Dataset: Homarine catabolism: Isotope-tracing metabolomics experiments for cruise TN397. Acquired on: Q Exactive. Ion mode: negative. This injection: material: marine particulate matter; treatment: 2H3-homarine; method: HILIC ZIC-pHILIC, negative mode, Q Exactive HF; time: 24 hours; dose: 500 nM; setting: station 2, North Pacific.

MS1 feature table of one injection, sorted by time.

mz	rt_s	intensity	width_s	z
283.192	83	6.3e4	7	-
238.128	83	5.4e4	4	-
315.161	83	5.3e4	9	-
285.207	83	4.8e4	6	-
377.234	84	2.2e5	9	1
61.027	84	1.4e5	14	-
187.134	84	1.2e5	8	-
353.234	84	8.7e4	10	-
299.165	84	7.7e4	7	-
248.767	84	6.9e4	8	-
345.171	84	5.4e4	8	-
173.118	85	2.5e5	7	-
167.107	85	1.9e5	5	-
349.203	85	9.4e4	13	-
148.952	85	7.7e4	5	-
253.145	85	6.5e4	10	-
173.005	85	5.8e4	6	-
288.998	86	1.5e5	5	-
313.145	86	1.3e5	8	-
165.091	86	1.3e5	7	-
309.208	86	1.3e5	11	-
213.149	86	7.7e4	9	-
347.187	86	6.7e4	13	-
329.176	86	6.5e4	13	-
229.181	86	5.5e4	7	-
97.958	86	4.5e4	6	-
351.218	87	1.9e5	10	-
177.092	87	1.6e5	5	-
199.134	87	1.2e5	8	-
155.107	87	9.3e4	6	-
227.129	87	6.5e4	7	-
116.933	88	5.1e4	33	-
301.167	88	3.8e4	8	-
319.140	89	3.8e5	8	1
225.007	89	3.2e5	6	-
208.990	89	1.3e5	5	-
159.102	89	1.3e5	12	-
308.048	89	5.3e4	16	-
173.022	90	9.7e4	9	-
277.156	90	9.2e4	10	-
139.112	90	4.7e4	4	-
243.171	91	2.8e5	7	-
311.187	91	1.6e5	10	-
183.102	91	1.6e5	6	-
179.034	91	1.4e5	8	-
163.076	91	7.9e4	18	-
193.014	91	4.9e4	5	-
291.161	91	4.7e4	16	-
141.091	92	1.3e5	8	-
375.167	92	1.0e5	6	-
185.118	92	8.3e4	20	-
80.024	92	7.4e4	18	-
95.024	93	3.8e5	13	-
76.987	93	3.3e5	13	-
138.066	93	2.5e5	37	-
84.027	93	1.2e5	7	-
140.046	93	9.9e4	29	-
94.004	93	9.4e4	7	-
137.046	93	9.0e4	9	-
112.051	93	8.2e4	14	-
125.071	93	8.1e4	5	-
164.046	93	7.4e4	29	-
138.030	93	7.0e4	26	-
79.956	93	6.2e4	26	-
99.055	93	5.5e4	7	-
119.035	93	5.0e4	6	-
131.044	93	4.2e4	9	-
214.968	94	2.4e5	6	-
159.007	94	2.1e5	6	-
165.019	94	1.4e5	6	-
225.089	94	1.0e5	22	-
76.003	94	7.8e4	34	-
199.097	94	6.0e4	28	-
112.014	94	5.5e4	18	-
93.020	94	4.4e4	18	-
242.176	95	2.1e5	8	-
201.149	95	2.0e5	6	-
216.965	95	1.2e5	4	-
61.027	95	8.8e4	14	-
139.050	95	6.9e4	27	-
156.056	95	6.0e4	17	-
169.086	95	5.6e4	17	-
211.073	95	4.9e4	20	-
139.075	95	4.1e4	9	-
122.035	96	3.7e5	17	-
177.078	96	2.2e5	11	-
94.040	96	1.2e5	12	-
160.911	96	1.0e5	10	-
134.059	96	9.9e4	7	-
115.029	96	7.9e4	33	-
263.140	96	6.8e4	8	-
158.072	96	6.4e4	10	-
147.030	96	5.7e4	8	-
97.003	96	4.4e4	8	-
209.118	96	4.2e4	11	-
197.082	97	3.2e5	6	-
261.128	97	1.1e5	8	-
158.911	97	8.6e4	8	-
323.187	97	8.3e4	12	-
61.043	97	6.3e4	11	-
329.125	97	6.3e4	8	-
171.102	98	3.0e5	15	-
108.019	98	2.0e5	17	-
145.086	98	1.6e5	6	-
183.067	98	8.9e4	34	-
203.093	98	5.7e4	26	-
123.019	98	5.5e4	28	-
215.010	98	4.4e4	8	-
229.156	99	3.5e5	9	-
98.966	99	3.2e5	16	-
165.040	99	5.4e4	6	-
222.970	99	4.6e4	11	-
127.075	100	6.5e4	8	-
300.182	100	1.5e5	9	-
227.092	100	1.4e5	7	-
61.036	100	1.2e5	14	-
143.070	100	6.6e4	6	-
61.002	102	2.5e5	9	-
213.964	102	8.5e4	5	-
300.193	102	8.3e4	11	-
95.975	102	8.2e4	44	-
89.042	102	6.8e4	8	-
125.060	102	5.4e4	5	-
83.043	102	5.1e4	10	-
96.044	102	5.0e4	25	-
473.283	102	4.5e4	8	-
125.071	103	6.1e4	23	-
174.067	103	6.1e4	46	-
255.087	104	4.0e5	7	-
153.091	104	5.5e4	21	-
152.034	104	5.2e4	7	-
223.097	104	5.1e4	12	-
187.133	104	5.1e4	5	-
311.169	104	5.1e4	7	-
129.055	105	3.1e5	11	-
179.038	105	8.2e4	4	-
85.040	105	7.6e4	32	-
187.073	105	7.3e4	9	-
84.044	105	6.3e4	50	-
224.094	105	3.9e4	7	-
137.024	106	2.9e5	5	-
224.985	106	1.8e5	6	-
360.240	106	1.7e5	10	-
199.007	106	1.1e5	6	-
61.027	106	9.3e4	6	-
183.102	106	8.5e4	11	-
119.049	106	7.6e4	8	-
147.084	106	6.9e4	8	-
247.112	106	6.7e4	7	-
165.077	107	1.2e5	26	-
107.049	107	1.1e5	9	-
169.014	107	8.1e4	8	-
163.039	108	1.8e5	7	-
160.084	108	9.2e4	9	-
180.033	108	9.0e4	5	-
146.046	108	6.1e4	15	-
98.963	108	4.6e4	33	-
134.894	108	4.2e4	8	-
305.125	109	1.3e5	9	-
165.019	109	8.0e4	6	-
61.006	109	8.0e4	15	-
127.039	109	5.5e4	8	-
129.030	109	4.5e4	6	-
146.054	110	7.1e4	16	-
176.057	110	4.8e4	13	-
110.035	111	4.5e5	47	-
107.024	111	3.2e5	49	-
122.035	111	3.2e5	6	-
134.071	111	2.0e5	35	-
84.019	111	1.5e5	22	-
184.062	111	1.5e5	10	-
138.019	111	1.4e5	19	-
93.045	111	7.9e4	15	-
142.040	111	7.7e4	26	-
170.996	111	7.3e4	26	-
204.089	111	7.1e4	43	-
112.051	111	6.6e4	25	-
165.091	111	5.9e4	9	-
115.050	111	5.4e4	15	-
136.948	111	5.2e4	14	-
228.070	111	5.1e4	9	-
98.955	112	4.8e5	10	-
215.140	112	7.7e4	7	-
134.006	112	5.2e4	6	-
164.035	112	4.7e4	13	-
111.008	112	4.6e4	11	-
125.060	112	3.8e4	10	-
131.070	113	3.1e5	7	-
61.002	113	2.9e5	5	-
111.044	113	7.3e4	10	-
155.036	113	8.8e4	8	-
169.050	113	8.0e4	17	-
219.052	113	6.7e4	6	-
357.214	113	4.0e4	11	-
93.033	114	3.3e5	30	-
139.003	114	5.7e4	5	-
208.110	114	4.4e4	14	-
473.283	114	4.0e4	6	-
167.019	114	3.9e4	6	-
113.060	115	7.0e4	12	-
173.118	116	2.1e5	6	-
157.086	116	1.4e5	22	-
143.070	116	1.2e5	21	-
117.045	116	8.8e4	17	-
147.030	116	5.8e4	7	-
248.901	116	4.3e4	9	-
108.044	116	3.9e4	7	-
144.056	117	1.9e5	38	-
198.078	117	1.7e5	13	-
245.103	117	1.3e5	11	-
293.151	117	9.3e4	8	-
61.004	117	7.9e4	6	-
141.018	117	7.4e4	7	-
215.118	117	6.3e4	8	-
124.005	117	4.8e4	9	-
99.044	117	4.8e4	8	-
151.051	117	4.0e4	7	-
98.966	118	3.3e5	7	-
227.140	118	8.4e4	12	-
155.070	118	4.4e4	14	-
126.030	118	4.0e4	6	-
222.970	119	4.8e4	15	-
144.068	119	4.7e4	4	-
140.071	119	4.7e4	8	-
215.009	119	4.4e4	17	-
196.062	120	5.5e4	11	-
111.044	120	4.1e4	11	-
115.039	122	1.9e5	9	-
68.024	122	6.4e4	15	-
144.976	122	4.4e4	5	-
199.061	123	1.2e5	15	-
164.899	123	9.6e4	7	-
71.013	123	7.8e4	47	-
199.073	123	6.5e4	51	-
179.035	123	6.0e4	6	-
93.045	123	5.9e4	14	-
239.113	123	4.9e4	70	-
247.119	123	4.3e4	6	-
182.046	123	3.8e4	11	-
76.987	123	2.8e5	7	-
98.966	123	2.7e5	6	-
162.902	123	1.7e5	5	-
175.002	123	6.1e4	5	-
308.048	123	4.6e4	16	-
93.008	124	2.9e5	25	-
121.059	124	5.9e4	23	-
116.034	124	4.4e4	10	-
89.013	125	1.8e5	16	-
235.109	125	1.1e5	10	-
151.039	125	1.1e5	7	-
117.019	125	9.0e4	16	-
117.091	125	8.1e4	27	-
190.073	126	1.2e5	12	-
214.081	126	1.1e5	65	-
128.083	126	8.9e4	5	-
201.089	126	6.1e4	17	-
119.035	126	6.1e4	23	-
157.011	126	5.3e4	8	-
237.089	126	4.4e4	11	-
193.108	127	2.3e5	6	-
61.027	127	1.0e5	17	-
105.055	127	9.8e4	5	-
112.014	127	5.2e4	30	-
79.956	128	4.6e4	7	-
169.086	129	7.7e4	16	-
114.935	130	1.0e5	50	-
80.011	130	6.1e4	34	-
176.082	130	5.8e4	23	-
90.009	131	3.1e5	49	-
133.040	131	1.2e5	10	-
135.030	131	8.7e4	51	-
156.996	131	7.8e4	9	-
80.024	131	6.1e4	10	-
201.124	132	3.9e5	8	-
96.056	132	3.6e5	49	-
138.066	132	2.2e5	11	-
146.072	132	2.0e5	9	-
162.078	132	1.9e5	25	-
135.055	132	1.4e5	7	-
156.056	132	9.9e4	9	-
213.089	132	9.1e4	8	-
210.078	132	8.1e4	17	-
241.073	132	8.0e4	23	-
76.003	132	7.7e4	6	-
164.046	132	7.2e4	20	-
203.093	132	6.9e4	18	-
147.030	132	6.4e4	5	-
196.063	132	6.2e4	8	-
150.030	132	5.5e4	11	-
115.050	132	5.5e4	64	-
208.110	133	1.5e5	9	-
152.986	133	9.1e4	6	-
141.055	133	4.9e4	6	-
93.018	133	3.2e5	5	-
173.045	133	1.6e5	11	-
61.036	133	1.4e5	30	-
150.001	133	1.4e5	5	-
283.119	133	8.2e4	9	-
302.172	133	7.3e4	6	-
187.073	133	5.9e4	24	-
187.098	133	5.4e4	14	-
473.283	133	4.8e4	14	-
116.933	133	4.8e4	13	-
61.017	134	5.0e5	13	-
87.044	134	4.6e5	36	-
61.001	134	3.6e5	5	-
117.055	134	2.7e5	6	-
159.102	134	1.5e5	5	-
61.037	134	9.8e4	14	-
91.956	134	8.7e4	5	-
108.039	134	8.6e4	63	-
123.019	134	7.5e4	34	-
155.035	134	5.8e4	25	-
188.057	134	5.8e4	44	-
111.008	135	2.2e5	5	-
187.061	135	2.2e5	10	-
97.028	135	9.2e4	9	-
157.086	135	8.2e4	8	-
124.990	135	8.1e4	6	-
265.121	135	8.0e4	5	-
279.135	135	7.5e4	4	-
245.067	135	5.5e4	5	-
231.135	136	2.8e5	5	-
221.068	136	1.9e5	3	-
99.044	136	1.7e5	5	-
219.081	136	1.4e5	4	-
101.023	136	1.2e5	8	-
113.023	136	8.3e4	15	-
112.039	136	6.4e4	14	-
231.087	136	5.9e4	4	-
129.055	137	4.5e5	5	-
217.119	137	4.3e5	4	-
99.008	137	4.0e5	4	-
119.016	137	3.6e5	3	-
172.061	137	3.4e5	5	-
258.146	137	3.4e5	5	-
98.966	137	2.9e5	5	-
127.003	137	2.4e5	4	-
251.104	137	1.8e5	4	-
143.034	137	1.7e5	5	-
288.157	137	1.6e5	4	-
146.045	137	1.5e5	5	-
201.077	137	1.4e5	5	-
114.019	137	1.3e5	8	-
111.044	137	9.0e4	5	-
227.104	137	6.5e4	15	-
127.039	137	5.2e4	20	-
185.045	137	5.1e4	18	-
131.043	137	4.6e4	10	-
93.045	138	1.1e5	5	-
244.130	138	8.8e4	15	-
141.018	138	8.8e4	4	-
137.035	139	2.5e5	5	-
169.098	139	2.1e5	58	-
215.010	139	4.6e4	33	-
97.958	139	4.3e4	5	-
61.027	140	1.0e5	16	-
168.059	140	9.4e4	6	-
108.045	140	5.0e4	22	-
74.993	140	4.9e4	9	-
191.056	140	4.7e4	12	-
134.046	141	1.0e5	22	-
98.966	142	2.8e5	6	-
61.001	143	2.1e5	5	-
94.004	143	5.2e4	10	-
84.044	144	4.6e4	20	-
76.987	145	4.1e5	8	-
122.035	145	3.1e5	9	-
118.941	145	7.3e4	18	-
90.970	145	4.6e4	25	-
92.024	147	5.0e5	5	-
154.998	147	1.1e5	9	-
308.048	147	6.2e4	19	-
117.045	148	6.1e4	36	-
149.054	148	4.8e4	14	-
91.039	149	5.8e4	78	-
222.970	150	4.3e4	9	-
61.002	151	2.4e5	5	-
114.935	151	1.0e5	5	-
61.027	151	8.4e4	12	-
96.984	151	3.9e4	10	-
61.017	152	4.2e5	7	-
183.067	152	4.9e4	8	-
149.083	153	6.0e4	18	-
124.051	154	4.1e5	25	-
138.066	154	2.5e5	8	-
94.029	154	1.4e5	51	-
72.992	154	9.3e4	8	-
137.046	154	9.0e4	6	-
100.003	154	6.1e4	22	-
96.019	154	5.7e4	11	-
177.041	154	5.0e4	6	-
121.059	154	4.6e4	18	-
119.035	154	4.3e4	10	-
115.006	154	4.0e4	9	-
151.039	154	4.2e4	7	-
93.033	156	2.7e5	53	-
98.966	156	2.6e5	9	-
73.016	156	8.0e4	53	-
562.874	156	5.8e4	10	-
